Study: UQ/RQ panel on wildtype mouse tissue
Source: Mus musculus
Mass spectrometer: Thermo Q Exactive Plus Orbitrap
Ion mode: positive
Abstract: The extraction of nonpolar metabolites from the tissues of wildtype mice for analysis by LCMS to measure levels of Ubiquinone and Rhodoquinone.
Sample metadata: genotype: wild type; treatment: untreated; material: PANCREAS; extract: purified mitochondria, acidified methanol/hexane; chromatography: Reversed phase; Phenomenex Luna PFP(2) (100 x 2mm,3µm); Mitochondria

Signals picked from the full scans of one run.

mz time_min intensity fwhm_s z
881.515 0.61 3.5e4 5 -
892.458 0.61 2.6e4 7 -
957.526 0.61 5.4e4 52 1
861.535 0.61 3.6e4 19 -
732.556 0.61 2.2e4 2 -
932.520 0.61 3.0e4 5 -
943.485 0.62 4.2e4 41 -
815.547 0.62 3.5e4 7 -
875.491 0.62 3.0e4 9 -
891.469 0.62 2.5e4 6 -
891.445 0.62 2.9e4 2 -
907.592 0.62 6.3e4 3 -
878.553 0.62 3.9e4 2 1
854.585 0.62 3.4e4 6 -
927.522 0.62 3.0e4 4 -
842.572 0.62 5.7e4 93 1
912.578 0.62 3.3e4 37 -
928.607 0.63 5.2e4 4 -
890.462 0.63 4.5e4 9 -
832.242 0.63 3.6e4 14 -
708.504 0.63 3.0e4 3 -
804.561 0.63 2.8e4 6 -
772.530 0.63 2.7e4 4 -
903.583 0.63 4.2e4 1 -
881.596 0.63 2.8e4 3 -
781.569 0.63 2.2e4 5 -
634.449 0.64 2.3e4 2 -
844.615 0.64 3.5e4 70 -
892.474 0.64 2.6e4 2 -
835.601 0.64 3.1e4 3 -
722.501 0.64 3.0e4 17 -
601.520 0.65 4.7e4 27 1
753.557 0.65 3.5e4 8 -
730.547 0.65 7.1e4 43 -
774.601 0.65 3.7e4 1 -
731.540 0.65 3.1e4 2 -
649.425 0.65 2.7e4 2 -
796.568 0.65 2.5e4 6 -
748.527 0.65 6.5e4 32 -
708.498 0.65 2.8e4 1 -
748.508 0.66 6.9e4 2 1
865.574 0.66 2.6e4 4 -
621.303 0.66 7.1e4 2 1
930.589 0.66 2.9e4 4 -
603.295 0.66 3.7e4 3 -
944.479 0.66 3.1e4 33 -
717.527 0.66 5.6e4 29 -
638.330 0.67 2.8e4 2 1
900.557 0.67 2.4e4 5 -
701.531 0.68 7.0e4 23 -
813.681 0.68 4.0e4 5 -
731.554 0.68 2.8e4 3 -
616.462 0.68 2.7e4 2 -
945.481 0.68 2.3e4 4 -
928.585 0.68 4.9e4 1 -
852.508 0.68 2.7e4 2 -
834.597 0.68 4.8e4 5 -
774.602 0.69 4.2e4 2 -
702.540 0.69 3.2e4 20 -
892.479 0.69 2.5e4 8 -
826.568 0.70 2.2e4 4 -
765.629 0.70 5.2e4 3 -
832.589 0.70 6.7e4 8 1
817.668 0.70 6.2e4 7 -
874.733 0.70 5.5e4 11 -
772.601 0.70 4.2e4 10 -
616.182 0.70 3.9e4 2 1
610.244 0.70 2.8e4 1 -
614.166 0.70 2.7e4 1 1
788.920 0.70 2.6e4 7 -
601.210 0.70 2.2e4 2 -
834.617 0.71 7.4e4 3 1
602.209 0.71 7.3e4 2 1
747.610 0.71 5.8e4 11 -
608.229 0.71 4.1e4 2 1
804.556 0.71 3.3e4 11 -
626.214 0.71 2.9e4 2 -
820.585 0.71 2.4e4 4 -
624.198 0.71 5.5e4 2 1
622.236 0.71 2.9e4 2 -
806.575 0.71 5.2e4 13 1
813.679 0.71 4.2e4 31 -
875.732 0.71 3.3e4 11 -
943.493 0.71 2.8e4 2 -
703.569 0.71 2.3e4 2 -
815.688 0.71 6.5e4 2 -
720.566 0.71 5.9e4 3 -
802.644 0.71 3.7e4 7 -
827.570 0.71 2.4e4 1 -
721.594 0.72 2.6e4 1 -
881.618 0.72 4.6e4 10 -
878.577 0.72 4.2e4 1 -
929.607 0.72 3.0e4 2 -
930.621 0.72 2.9e4 4 -
687.199 0.72 2.7e4 41 -
928.585 0.73 5.4e4 4 -
890.609 0.73 5.0e4 9 -
834.243 0.73 2.7e4 13 -
958.524 0.73 2.8e4 3 -
854.584 0.74 4.1e4 13 -
828.526 0.74 3.1e4 1 -
800.547 0.74 3.6e4 4 1
833.257 0.74 2.9e4 2 -
796.555 0.74 2.6e4 2 -
798.533 0.74 2.4e4 1 -
865.577 0.74 2.4e4 8 -
907.614 0.74 8.1e4 12 -
826.578 0.75 7.4e4 3 1
928.604 0.75 5.5e4 3 -
882.602 0.75 2.9e4 13 -
833.440 0.75 2.7e4 3 -
903.588 0.75 5.2e4 54 -
799.540 0.75 2.6e4 3 -
933.522 0.75 2.4e4 2 -
807.564 0.75 2.3e4 5 -
731.556 0.75 2.2e4 2 -
864.559 0.75 4.1e4 15 -
875.496 0.75 3.4e4 4 -
830.517 0.75 2.2e4 2 -
834.596 0.76 5.2e4 55 -
798.527 0.76 2.8e4 1 -
781.563 0.76 3.0e4 10 -
731.541 0.77 2.7e4 2 -
772.531 0.77 3.7e4 4 -
886.552 0.77 4.4e4 21 -
815.703 0.78 5.5e4 2 -
718.787 0.78 2.3e4 8 -
929.593 0.78 2.6e4 1 -
708.504 0.79 3.0e4 14 -
718.284 0.79 3.5e4 7 -
835.601 0.79 2.4e4 9 -
930.600 0.79 2.2e4 2 -
728.553 0.79 4.2e4 44 -
820.586 0.79 2.2e4 4 -
862.539 0.80 5.4e4 49 -
765.609 0.80 3.8e4 23 -
817.673 0.81 5.2e4 36 -
747.607 0.81 4.4e4 17 -
884.526 0.81 2.4e4 2 -
872.569 0.81 2.6e4 19 -
815.681 0.82 4.8e4 3 -
878.578 0.82 3.5e4 1 -
891.467 0.82 2.6e4 46 -
834.244 0.82 2.4e4 5 -
928.605 0.83 4.6e4 20 -
929.597 0.83 2.7e4 2 -
852.508 0.83 3.1e4 5 -
772.597 0.84 3.5e4 3 -
958.526 0.84 2.3e4 42 -
826.581 0.84 2.2e4 1 -
907.617 0.84 6.5e4 24 1
881.618 0.84 3.6e4 1 -
761.217 0.84 2.6e4 87 -
820.595 0.84 2.2e4 2 -
828.505 0.85 2.3e4 2 -
815.681 0.85 5.3e4 7 -
731.560 0.85 2.7e4 2 -
741.527 0.85 4.3e4 62 -
788.737 0.85 2.6e4 5 -
739.548 0.85 4.3e4 44 -
892.471 0.85 2.6e4 4 -
881.513 0.85 2.4e4 1 -
772.580 0.86 3.2e4 2 -
731.559 0.86 2.4e4 1 -
819.590 0.87 5.5e4 38 -
881.593 0.87 3.7e4 3 -
930.592 0.88 2.4e4 6 -
828.518 0.88 2.3e4 5 -
816.681 0.88 6.3e4 1 -
830.527 0.88 2.2e4 4 -
884.523 0.88 2.6e4 1 -
798.553 0.89 2.6e4 5 -
830.536 0.89 2.5e4 2 -
868.460 0.89 2.7e4 2 -
881.620 0.89 3.6e4 3 -
774.483 0.89 7.9e4 1 1
932.510 0.90 3.0e4 13 -
929.598 0.90 2.8e4 2 -
754.543 0.90 3.8e4 33 -
892.456 0.90 2.4e4 1 -
692.524 0.91 3.6e4 37 -
731.556 0.91 2.5e4 3 -
878.571 0.92 3.9e4 9 -
861.540 0.92 2.9e4 1 -
815.703 0.92 4.6e4 1 -
881.593 0.92 3.0e4 2 -
834.245 0.92 2.7e4 6 -
822.474 0.93 2.3e4 9 -
781.565 0.93 2.9e4 13 -
828.515 0.93 2.4e4 1 -
830.529 0.93 2.2e4 6 1
930.622 0.94 2.7e4 2 -
875.490 0.94 3.1e4 16 -
878.550 0.94 3.4e4 1 -
929.584 0.94 3.1e4 4 -
855.582 0.95 2.2e4 3 -
774.607 0.95 4.0e4 4 -
872.574 0.95 2.3e4 3 -
868.457 0.95 2.7e4 1 -
835.601 0.95 2.4e4 5 -
